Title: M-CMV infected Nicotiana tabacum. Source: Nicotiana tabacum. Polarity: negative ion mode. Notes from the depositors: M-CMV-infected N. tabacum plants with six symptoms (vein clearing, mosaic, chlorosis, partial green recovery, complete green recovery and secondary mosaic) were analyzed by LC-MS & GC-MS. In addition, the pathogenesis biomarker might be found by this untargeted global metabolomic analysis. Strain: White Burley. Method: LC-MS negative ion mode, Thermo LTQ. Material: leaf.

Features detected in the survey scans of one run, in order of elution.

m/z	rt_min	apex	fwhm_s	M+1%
569.3	3.45	1.4e3	6	54
243.1	3.46	4.4e3	3	-
245.0	3.46	4.2e3	2	24
263.1	3.46	3.0e3	2	-
709.5	3.46	9.4e2	8	53
489.4	3.46	7.5e2	8	-
532.9	3.46	7.1e2	5	-
598.0	3.46	1.4e3	2	-
343.3	3.47	3.8e3	4	28
250.8	3.47	2.1e3	15	-
410.4	3.47	1.6e3	2	-
212.2	3.47	1.4e3	6	-
457.1	3.47	1.2e3	2	-
479.2	3.47	8.8e2	5	-
560.5	3.47	7.9e2	7	-
326.3	3.47	6.8e2	4	-
454.2	3.48	2.5e3	4	-
317.3	3.48	2.2e3	2	-
402.1	3.48	1.6e3	2	-
477.1	3.48	1.3e3	2	-
388.8	3.48	9.3e2	19	-
403.2	3.48	8.1e2	2	-
252.0	3.49	3.6e3	2	-
954.3	3.49	1.2e3	3	49
803.5	3.49	8.3e2	3	41
142.1	3.50	5.4e3	2	-
519.0	3.50	2.4e3	3	54
760.0	3.50	1.5e3	2	-
486.4	3.50	1.3e3	6	-
351.0	3.50	7.8e2	3	-
853.3	3.50	7.0e2	6	-
315.2	3.50	1.8e3	6	-
514.4	3.50	1.1e3	4	-
578.7	3.50	9.9e2	4	-
525.4	3.50	7.6e2	6	-
359.1	3.50	7.1e2	7	-
444.4	3.51	2.6e3	2	47
201.1	3.51	2.5e3	3	-
323.1	3.51	1.4e3	3	23
372.5	3.51	1.1e3	3	-
354.7	3.51	8.5e2	6	-
370.4	3.52	9.1e2	9	-
666.6	3.52	8.0e2	3	-
633.5	3.52	7.3e2	9	-
390.3	3.52	7.3e2	6	-
684.4	3.53	3.6e3	2	38
625.3	3.53	1.5e3	2	41
333.0	3.53	8.3e2	1	-
383.3	3.53	7.3e2	7	-
647.2	3.54	9.6e2	2	-
265.1	3.54	8.7e2	3	-
272.4	3.54	8.6e2	10	-
342.3	3.54	8.2e2	7	-
144.2	3.54	5.3e3	5	-
330.3	3.54	1.7e3	2	-
754.8	3.54	1.1e3	5	-
429.1	3.54	1.1e3	8	-
331.2	3.54	7.9e2	6	-
238.3	3.54	7.8e2	5	-
258.8	3.54	7.2e2	10	-
326.2	3.54	7.0e2	7	-
423.1	3.54	6.8e2	6	-
442.4	3.55	2.9e3	2	37
154.1	3.55	2.7e3	2	-
343.3	3.55	2.4e3	3	-
250.4	3.55	2.0e3	6	-
328.4	3.55	1.2e3	4	-
321.1	3.55	1.1e3	3	-
407.3	3.55	9.0e2	11	-
356.9	3.55	9.0e2	11	-
510.5	3.55	7.9e2	7	-
238.9	3.56	5.5e3	2	-
263.1	3.56	1.8e3	3	-
195.1	3.56	1.7e3	3	-
355.1	3.56	1.1e3	5	-
536.3	3.56	9.4e2	5	-
298.3	3.56	8.0e2	8	-
398.3	3.56	7.1e2	6	-
391.3	3.56	6.9e2	6	-
314.2	3.57	1.6e3	2	-
983.5	3.57	8.8e2	4	-
604.6	3.57	8.3e2	4	-
111.2	3.58	2.1e3	5	-
264.2	3.58	9.6e2	7	-
399.1	3.58	7.9e2	5	-
241.1	3.59	2.7e3	9	-
731.0	3.59	2.0e3	2	36
852.5	3.59	7.9e2	4	-
340.6	3.59	7.2e2	2	-
459.2	3.59	7.1e2	8	-
386.6	3.59	6.9e2	20	-
573.4	3.59	2.7e3	2	22
286.2	3.59	2.0e3	2	-
190.2	3.59	1.4e3	9	-
623.4	3.59	1.4e3	2	59
540.9	3.59	1.1e3	3	-
615.4	3.59	7.6e2	4	-
400.9	3.59	7.5e2	4	-
215.2	3.60	6.0e3	2	-
189.1	3.60	4.0e3	2	-
250.7	3.60	2.7e3	3	-
507.4	3.60	1.9e3	3	41
490.5	3.60	1.6e3	4	-
519.1	3.60	1.5e3	2	-
239.0	3.61	4.9e3	2	24
299.2	3.61	3.0e3	2	-
461.4	3.61	2.4e3	2	-
608.4	3.61	2.3e3	1	54
535.2	3.61	1.4e3	3	-
449.3	3.61	1.3e3	3	-
273.0	3.61	1.2e3	5	-
206.2	3.61	1.0e3	5	-
282.3	3.61	9.3e2	18	-
382.3	3.61	9.1e2	2	-
751.9	3.61	7.5e2	4	-
983.4	3.62	2.3e3	4	-
373.2	3.62	1.7e3	6	-
313.1	3.62	1.6e3	5	-
374.3	3.62	8.4e2	4	-
224.2	3.63	9.1e2	3	-
425.3	3.63	7.2e2	13	-
356.3	3.63	7.2e2	10	-
645.6	3.63	7.0e2	4	-
803.4	3.63	8.3e2	3	-
558.3	3.63	7.9e2	3	-
463.2	3.63	7.4e2	4	41
649.0	3.63	7.3e2	4	-
401.6	3.63	6.9e2	3	-
851.4	3.64	1.4e3	6	-
491.3	3.64	1.3e3	3	-
331.2	3.64	1.2e3	2	-
657.5	3.64	1.0e3	3	66
473.3	3.64	1.0e3	3	-
379.0	3.64	7.8e2	6	-
228.2	3.65	4.4e3	2	-
413.3	3.65	4.4e3	2	35
371.5	3.65	1.5e3	3	38
453.4	3.65	1.4e3	3	-
514.8	3.65	1.1e3	3	-
601.2	3.65	1.1e3	3	-
558.9	3.65	9.3e2	2	58
492.6	3.65	7.7e2	6	-
494.2	3.66	2.2e3	2	-
515.2	3.66	1.5e3	6	-
315.3	3.66	1.5e3	3	-
314.3	3.66	1.3e3	2	-
194.1	3.66	1.2e3	2	-
514.4	3.66	1.1e3	5	-
456.4	3.66	9.7e2	3	-
444.4	3.67	5.9e3	2	18
856.7	3.67	2.3e3	2	57
865.1	3.67	1.8e3	2	-
859.1	3.67	1.5e3	3	54
468.4	3.67	1.5e3	2	-
493.5	3.67	1.1e3	6	-
700.5	3.67	8.7e2	4	-
881.2	3.67	8.2e2	3	-
874.4	3.67	7.9e2	3	-
471.4	3.68	2.7e3	2	30
598.1	3.68	2.0e3	4	32
407.3	3.68	1.8e3	4	34
984.5	3.68	1.8e3	7	-
866.1	3.68	1.6e3	2	-
895.4	3.68	1.2e3	2	-
235.2	3.68	1.1e3	5	-
361.0	3.68	8.1e2	2	-
483.3	3.68	1.6e3	2	38
743.3	3.68	6.9e2	3	-
289.2	3.69	2.8e3	3	19
602.9	3.69	1.7e3	3	-
853.4	3.69	1.3e3	2	61
246.1	3.69	8.2e2	6	-
763.1	3.69	7.6e2	2	73
324.2	3.69	6.8e2	7	-
837.3	3.70	2.3e3	2	49
446.4	3.70	2.0e3	3	-
720.4	3.70	1.9e3	2	38
542.4	3.70	1.0e3	6	-
926.1	3.70	9.7e2	5	-
304.2	3.70	8.8e2	4	-
585.5	3.70	7.6e2	9	-
258.4	3.70	7.5e2	14	-
282.2	3.70	7.1e2	4	-
344.2	3.70	6.9e2	6	-
221.1	3.71	4.2e3	3	-
420.4	3.71	1.2e3	3	43
742.3	3.71	1.0e3	6	-
312.2	3.71	1.0e3	3	-
481.2	3.72	3.5e3	2	35
375.2	3.72	2.4e3	2	38
236.9	3.72	1.3e3	4	-
280.3	3.72	7.4e2	16	-
845.5	3.72	7.3e2	4	-
426.4	3.72	7.2e2	3	-
885.3	3.72	1.0e3	4	-
265.0	3.72	1.0e3	6	-
449.3	3.72	8.9e2	7	-
464.1	3.72	7.9e2	2	-
509.4	3.73	2.8e3	3	-
268.1	3.73	1.8e3	2	-
